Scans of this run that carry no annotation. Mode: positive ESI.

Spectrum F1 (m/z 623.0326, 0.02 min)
623.031 95
558.017 30
541.010 11
540.006 100
478.987 6
477.987 37
475.995 25
457.980 7
455.988 18
415.972 13
413.977 12
395.963 5
393.973 21
373.962 5
351.957 10
331.954 10
289.940 8
287.948 5

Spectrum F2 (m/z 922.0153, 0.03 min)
922.018 100
644.027 4
482.809 3
426.891 4
301.144 3

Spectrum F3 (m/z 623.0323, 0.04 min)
623.033 96
558.016 34
541.005 16
540.005 100
477.990 43
475.992 27
457.990 5
455.988 24
415.975 15
413.975 14
393.969 25
373.960 5
353.950 6
351.962 11
331.952 13
329.955 5
289.946 7
287.950 5

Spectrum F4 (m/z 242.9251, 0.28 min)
230.084 8
225.159 7
199.990 6
186.083 10
185.091 14
176.068 13
167.076 10
157.099 7
155.083 13
150.077 6
130.100 6
113.049 9
113.035 6
112.051 100
112.025 7
109.076 8
96.032 8
95.021 8

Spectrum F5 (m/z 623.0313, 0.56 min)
623.032 90
558.018 35
541.005 15
540.004 100
477.989 43
475.994 24
457.981 7
455.986 24
415.971 17
413.976 18
395.966 6
393.970 26
373.965 6
353.953 7
351.957 6
331.952 13
329.956 6
289.944 8

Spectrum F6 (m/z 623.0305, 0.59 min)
623.032 91
558.016 39
541.007 12
540.006 100
478.979 6
477.990 42
475.993 26
457.990 7
455.986 23
415.973 16
413.979 17
395.969 7
393.971 24
353.957 6
351.963 9
331.956 15
291.940 6
289.938 10

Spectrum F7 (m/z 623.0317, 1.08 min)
623.033 85
558.018 29
541.011 13
540.007 100
478.987 6
477.990 42
475.995 25
457.979 6
455.986 21
415.972 12
413.978 12
393.970 25
351.964 8
331.953 12
291.939 5
289.942 8
287.948 6
269.934 4

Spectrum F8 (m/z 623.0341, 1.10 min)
623.031 90
558.016 38
541.014 11
540.005 100
477.989 43
475.993 24
457.977 6
455.988 24
415.974 14
413.976 14
393.971 27
373.968 5
353.958 5
351.961 10
331.951 12
329.958 7
289.942 8
287.947 7

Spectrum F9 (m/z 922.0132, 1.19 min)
922.026 100
789.979 8
753.899 5
677.966 6
301.125 6

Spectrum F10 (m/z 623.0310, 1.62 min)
623.032 92
558.015 31
541.007 13
540.006 100
477.988 43
475.993 23
457.982 8
455.987 20
415.973 17
413.977 18
393.969 25
351.959 8
333.947 6
331.955 15
329.957 6
290.930 5
289.944 6
287.950 6

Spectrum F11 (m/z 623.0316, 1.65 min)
623.030 95
559.022 5
558.016 35
541.006 10
540.005 100
477.990 38
475.992 25
457.989 7
455.988 21
415.971 15
413.978 14
393.968 25
353.955 5
351.960 9
331.949 12
329.956 5
291.941 5
289.937 6

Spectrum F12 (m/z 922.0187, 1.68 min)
922.008 100
789.977 7
367.031 4
366.039 7

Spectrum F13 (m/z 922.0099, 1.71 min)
922.017 100
883.757 5
790.986 7
546.531 6
366.063 16

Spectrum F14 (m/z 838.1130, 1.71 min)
654.791 6
623.027 21
622.975 15
622.498 7
622.023 100
621.820 7
540.038 5
378.038 6
366.069 11
217.094 27
217.060 5
144.082 34

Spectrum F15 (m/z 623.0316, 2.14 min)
623.033 82
558.019 37
541.013 13
540.007 100
477.988 40
475.994 25
457.990 8
455.988 22
415.972 15
413.976 16
393.968 25
353.957 6
351.963 9
333.948 6
331.955 13
329.954 5
291.938 5
289.946 8

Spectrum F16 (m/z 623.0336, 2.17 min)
623.031 90
558.018 36
541.008 13
540.007 100
478.983 7
477.990 44
475.995 22
455.984 20
415.972 13
413.977 17
395.968 6
393.970 25
351.963 10
333.950 6
331.947 13
291.939 5
289.942 6
287.948 6

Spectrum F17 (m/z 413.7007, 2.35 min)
353.166 6
312.112 8
286.161 7
285.173 6
282.109 7
282.072 8
281.102 53
243.091 6
225.096 6
224.116 6
217.112 8
205.034 8
186.125 10
173.099 9
162.039 70
147.069 7
136.061 100
120.067 9

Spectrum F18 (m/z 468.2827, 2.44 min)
294.142 5
285.164 9
284.162 41
284.089 5
272.061 8
264.084 5
257.157 5
244.134 5
208.095 6
188.107 17
187.107 100
169.098 11
167.077 5
165.056 5
157.095 5
155.084 20
129.059 6
129.033 5

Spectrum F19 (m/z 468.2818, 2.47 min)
466.224 6
339.174 5
330.191 5
326.140 5
286.157 6
285.156 8
284.158 60
284.091 5
244.173 7
236.081 5
199.161 6
195.110 13
188.117 10
187.107 100
185.130 7
169.060 6
136.077 5
120.086 5

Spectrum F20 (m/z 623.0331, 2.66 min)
623.033 100
558.018 32
541.008 11
540.008 92
477.990 29
475.994 20
457.983 5
455.989 15
415.970 15
413.979 15
393.970 17
373.969 4
353.954 6
351.963 10
331.953 9
291.940 5
289.941 6
125.990 7

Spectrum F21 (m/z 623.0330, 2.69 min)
623.030 92
559.019 5
558.018 35
541.005 12
540.007 100
477.990 45
475.993 24
457.981 7
455.987 20
415.975 15
413.978 16
411.978 6
393.972 23
351.957 10
331.956 15
329.956 5
291.937 5
289.939 9

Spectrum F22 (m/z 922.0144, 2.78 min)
922.009 100
789.983 5
779.302 5
682.325 6
358.224 6
356.197 5
316.156 5
301.075 22
298.124 5
297.132 6
284.073 5
230.128 6
217.114 8
134.996 6

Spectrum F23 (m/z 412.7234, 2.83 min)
408.098 27
392.087 7
391.092 23
390.089 100
373.078 21
372.074 84
372.019 13
354.067 12
303.183 15
226.114 25
201.123 8
175.120 9
169.098 20
156.076 8
155.080 27
141.104 16
127.083 8
116.070 10

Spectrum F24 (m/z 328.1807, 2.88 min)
321.128 15
313.164 16
312.153 25
310.155 17
272.177 43
256.144 26
255.143 100
238.116 27
233.038 22
215.111 30
213.129 15
212.135 21
212.103 16
175.120 45
171.109 23
155.081 17
127.084 26
116.067 20

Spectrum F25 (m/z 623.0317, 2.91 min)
623.032 99
558.018 34
541.007 9
540.007 100
477.989 38
475.993 21
457.987 7
455.986 17
415.973 14
414.234 9
413.976 13
393.967 23
351.957 9
331.954 11
289.945 7
287.951 5
269.937 5
155.079 5

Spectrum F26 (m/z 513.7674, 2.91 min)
501.266 18
398.213 9
370.205 11
370.165 10
341.182 20
313.183 17
283.139 11
271.151 12
270.143 46
242.151 32
226.118 10
188.097 10
172.086 15
171.078 100
169.101 13
155.080 16
143.081 24
129.065 10

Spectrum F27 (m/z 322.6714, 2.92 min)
317.150 9
304.147 15
300.111 18
269.125 33
226.116 15
187.070 26
175.117 77
171.076 49
159.080 15
159.062 10
158.091 21
144.121 16
143.116 100
143.082 41
141.066 10
133.097 10
116.071 10
112.085 10

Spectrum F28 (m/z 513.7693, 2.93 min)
501.273 15
370.208 7
369.192 6
341.180 11
299.133 11
271.142 7
270.144 37
242.149 25
242.107 7
226.123 7
213.122 12
204.132 6
188.105 12
175.120 16
172.079 7
171.077 100
155.080 9
143.082 23

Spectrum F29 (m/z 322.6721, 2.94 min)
317.151 11
300.114 28
287.124 14
272.130 12
269.123 16
227.103 13
226.119 11
187.070 40
175.118 94
172.075 18
171.109 13
171.075 49
159.076 18
158.091 37
144.126 16
143.117 100
143.079 30
130.102 11

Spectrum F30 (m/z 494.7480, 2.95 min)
420.104 13
416.224 41
399.199 35
357.199 12
268.163 12
256.123 16
240.179 11
229.128 12
211.145 14
211.113 12
185.164 12
184.152 19
183.148 100
175.123 29
155.081 35
136.076 13
127.084 17
116.069 17

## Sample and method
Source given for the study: animalia
MS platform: maXis
Preparation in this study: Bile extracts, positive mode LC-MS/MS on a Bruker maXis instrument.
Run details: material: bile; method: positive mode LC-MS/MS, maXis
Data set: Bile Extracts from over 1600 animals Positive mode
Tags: Bile Acids, Animals, Bile Salts
Accession: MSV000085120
